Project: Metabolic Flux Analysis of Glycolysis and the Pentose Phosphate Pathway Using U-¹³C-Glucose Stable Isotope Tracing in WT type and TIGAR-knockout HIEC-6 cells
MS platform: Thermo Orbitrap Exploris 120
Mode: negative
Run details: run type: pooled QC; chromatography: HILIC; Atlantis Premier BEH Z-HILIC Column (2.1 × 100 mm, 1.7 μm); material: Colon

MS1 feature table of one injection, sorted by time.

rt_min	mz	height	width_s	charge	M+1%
0.38	826.5540	1.2e5	5	-	-
0.38	419.2390	1.2e5	4	-	-
0.38	1039.8121	1.1e5	2	-	-
0.38	948.5937	1.1e5	5	-	-
0.38	447.2157	9.3e4	3	-	-
0.38	924.5045	8.2e4	4	-	-
0.38	514.1960	7.9e4	4	-	-
0.39	984.7617	1.6e5	2	-	-
0.39	852.5720	1.6e5	3	1	71
0.39	810.5276	1.6e5	3	-	-
0.39	966.7514	1.5e5	2	-	-
0.39	828.5751	1.5e5	4	-	-
0.39	807.5552	1.4e5	4	-	-
0.39	393.1714	1.1e5	3	-	-
0.39	642.0912	1.1e5	7	-	-
0.39	760.5168	1.1e5	4	-	-
0.39	848.4738	1.0e5	5	1	83
0.39	820.5596	1.0e5	5	-	-
0.39	615.4571	9.6e4	2	-	-
0.39	926.6100	9.0e4	5	-	-
0.39	780.5243	8.3e4	4	-	-
0.39	922.5784	8.0e4	7	-	-
0.39	992.7651	7.6e4	3	-	-
0.39	858.5844	7.3e4	3	-	-
0.39	557.4546	6.9e4	2	-	-
0.39	602.4528	6.7e4	3	-	-
0.39	896.5638	6.1e4	4	-	-
0.40	628.4120	1.7e5	2	-	-
0.40	806.5494	1.7e5	3	-	-
0.40	531.4388	1.4e5	2	-	-
0.40	872.5622	1.4e5	6	1	74
0.40	821.5652	1.4e5	4	-	-
0.40	696.4961	1.2e5	4	-	-
0.40	723.5090	9.6e4	4	-	-
0.40	422.3270	8.9e4	3	-	-
0.40	869.5651	6.9e4	3	-	-
0.40	753.5189	1.2e5	4	-	-
0.40	876.5023	1.2e5	4	-	-
0.40	580.2673	1.1e5	3	-	-
0.40	832.5652	1.0e5	3	-	-
0.40	749.4546	8.5e4	2	-	-
0.40	843.5508	8.4e4	4	-	-
0.40	419.2565	8.3e4	2	-	-
0.40	445.1859	8.1e4	3	-	-
0.40	652.4345	7.8e4	3	-	-
0.40	639.2938	7.2e4	3	-	-
0.40	924.5947	7.0e4	4	-	-
0.40	745.5175	6.7e4	3	-	-
0.40	424.2501	6.2e4	3	-	-
0.41	900.5936	1.7e5	6	1	65
0.41	481.1629	1.5e5	4	-	-
0.41	866.5419	1.5e5	2	-	-
0.41	449.3611	1.1e5	1	-	-
0.41	829.5771	1.0e5	3	-	-
0.41	766.3746	8.9e4	3	1	70
0.41	902.5201	7.2e4	5	-	-
0.42	808.5679	1.5e5	3	1	40
0.42	740.5239	1.5e5	4	-	-
0.42	618.4499	1.2e5	3	-	-
0.42	736.4776	1.2e5	3	-	-
0.42	763.5026	1.1e5	4	-	-
0.42	644.4649	1.0e5	4	-	-
0.42	477.3915	9.5e4	2	-	-
0.42	717.5262	8.7e4	6	-	-
0.42	417.2410	6.5e4	3	-	-
0.42	648.4975	5.6e4	4	-	-
0.42	449.2390	4.9e4	2	-	-
0.42	738.4552	4.8e4	5	-	-
0.43	433.3318	1.6e5	4	-	-
0.43	616.4342	1.1e5	4	1	38
0.43	632.3921	6.0e4	8	-	-
0.43	495.1425	5.1e4	2	-	-
0.43	916.5928	4.6e4	4	-	-
0.44	812.5054	6.9e4	4	1	44
0.44	468.2881	5.1e4	2	-	-
0.44	680.4136	1.4e5	5	1	47
0.44	706.4295	1.3e5	5	1	51
0.44	399.2181	1.0e5	8	-	-
0.44	447.3111	5.0e4	4	-	-
0.44	923.5787	4.7e4	2	-	-
0.44	457.1022	4.7e4	3	-	-
0.44	643.0882	4.3e4	6	-	-
0.44	842.5472	4.0e4	2	-	-
0.44	619.4531	4.0e4	3	-	-
0.44	458.2279	3.1e4	3	-	-
0.45	656.3559	1.4e5	5	1	50
0.45	666.3955	5.6e4	6	-	-
0.45	735.5213	5.2e4	4	-	-
0.45	558.2546	4.8e4	3	-	-
0.45	659.5127	4.7e4	4	-	-
0.45	794.4912	4.2e4	3	-	-
0.45	810.4893	3.9e4	5	-	-
0.45	511.3635	3.5e4	3	-	-
0.45	722.4582	3.2e4	4	-	-
0.45	899.4908	3.1e4	2	-	-
0.46	731.5341	1.3e5	6	1	49
0.46	727.4016	3.6e4	3	-	-
0.46	830.5168	3.4e4	5	-	-
0.46	757.5515	3.1e4	3	-	-
0.46	618.3770	2.9e4	4	-	-
0.47	628.3254	1.1e5	5	1	47
0.47	787.5971	6.9e4	5	-	-
0.47	747.5654	1.3e5	5	-	-
0.47	580.3273	9.0e4	5	-	-
0.47	687.5435	6.4e4	5	-	-
0.47	652.3826	6.1e4	4	-	-
0.47	819.4914	3.8e4	4	-	-
0.47	719.5343	3.6e4	4	-	-
0.48	582.3423	1.6e5	6	-	-
0.48	547.2617	1.1e5	6	-	-
0.48	569.2431	7.8e4	5	-	-
0.48	685.5279	7.7e4	4	-	-
0.48	534.3195	6.8e4	5	-	-
0.48	531.2915	5.3e4	4	-	-
0.48	508.3027	5.1e4	5	-	-
0.48	606.3410	4.6e4	4	-	-
0.48	431.3163	4.5e4	5	-	-
0.48	719.4962	2.7e4	3	-	-
0.49	634.2755	1.5e5	5	-	-
0.49	393.1007	1.1e5	3	-	-
0.49	654.2132	1.0e5	6	-	-
0.49	441.3007	6.6e4	10	-	-
0.49	610.2309	4.1e4	3	-	-
0.49	483.2221	3.0e4	5	-	-
0.49	569.2896	2.9e4	3	-	-
0.50	586.2314	1.0e5	4	-	-
0.50	611.2781	9.6e4	6	-	-
0.50	514.1384	7.5e4	3	-	-
0.50	636.2911	7.5e4	5	-	-
0.50	469.3645	6.3e4	5	-	-
0.50	588.2286	4.9e4	3	-	-
0.50	564.3673	4.7e4	3	-	-
0.50	657.1430	4.4e4	4	-	-
0.50	460.2889	3.9e4	4	-	-
0.51	668.1903	6.9e4	3	1	39
0.51	496.2161	5.7e4	2	-	-
0.51	704.2338	4.2e4	3	-	-
0.51	588.2915	4.0e4	4	-	-
0.51	829.5047	2.7e4	2	-	-
0.51	629.2003	1.5e5	5	-	-
0.51	597.3962	6.2e4	5	-	-
0.51	637.2496	5.9e4	4	-	-
0.51	705.2333	5.2e4	5	-	-
0.51	572.1435	4.6e4	3	-	-
0.52	652.1974	1.7e5	5	1	50
0.52	806.4950	1.0e5	5	-	-
0.52	610.4077	9.1e4	6	1	34
0.52	594.3768	8.7e4	5	-	-
0.52	533.2871	7.3e4	4	-	-
0.52	655.1982	5.9e4	2	-	-
0.52	492.2734	5.2e4	4	-	-
0.52	684.3483	4.8e4	3	-	-
0.52	635.2789	4.4e4	4	-	-
0.52	659.1404	4.0e4	3	-	-
0.53	482.2942	1.7e5	4	1	36
0.53	504.2707	1.2e5	5	-	-
0.53	606.3764	1.1e5	5	1	46
0.53	746.3826	8.7e4	4	-	-
0.53	744.3671	5.7e4	2	-	-
0.53	590.3448	3.8e4	4	-	-
0.53	522.3572	3.4e4	3	-	-
0.54	519.2701	1.6e5	4	1	24
0.54	1023.6037	1.3e5	2	-	-
0.54	808.5124	1.2e5	5	1	59
0.54	584.3599	1.1e5	4	-	-
0.54	787.5311	1.1e5	5	-	-
0.54	871.5325	9.9e4	3	-	-
0.54	967.5506	9.4e4	5	-	-
0.54	759.3374	8.3e4	4	-	-
0.54	782.4953	4.5e4	5	-	-
0.54	609.3309	4.3e4	5	-	-
0.54	686.3644	4.3e4	3	-	-
0.54	492.3452	1.7e5	4	1	26
0.54	531.2717	1.6e5	4	1	33
0.54	491.2389	1.6e5	4	-	-
0.54	437.2670	1.6e5	5	1	25
0.54	760.5123	1.4e5	4	1	40
0.54	583.3340	1.2e5	4	-	-
0.54	507.2722	1.1e5	3	-	-
0.54	901.5428	1.0e5	3	-	-
0.54	530.3249	9.4e4	4	-	-
0.54	828.5024	8.6e4	7	-	-
0.54	718.3524	7.9e4	4	-	-
0.54	481.2564	7.6e4	2	-	-
0.54	561.3328	7.2e4	5	-	-
0.54	544.2681	6.7e4	4	-	-
0.54	831.5008	6.5e4	4	-	-
0.54	758.3334	6.4e4	4	-	-
0.54	757.3226	6.2e4	4	-	-
0.54	581.3341	6.1e4	4	-	-
0.54	429.1585	6.0e4	3	-	-
0.54	638.4402	5.7e4	3	-	-
0.54	495.2725	5.4e4	4	-	-
0.54	730.3072	5.1e4	4	-	-
0.55	556.3200	1.7e5	4	-	-
0.55	494.3248	1.5e5	4	1	47
0.55	504.3098	1.5e5	3	-	-
0.55	535.3137	1.2e5	2	-	-
0.55	601.3330	1.2e5	3	-	-
0.55	492.3090	1.2e5	3	-	-
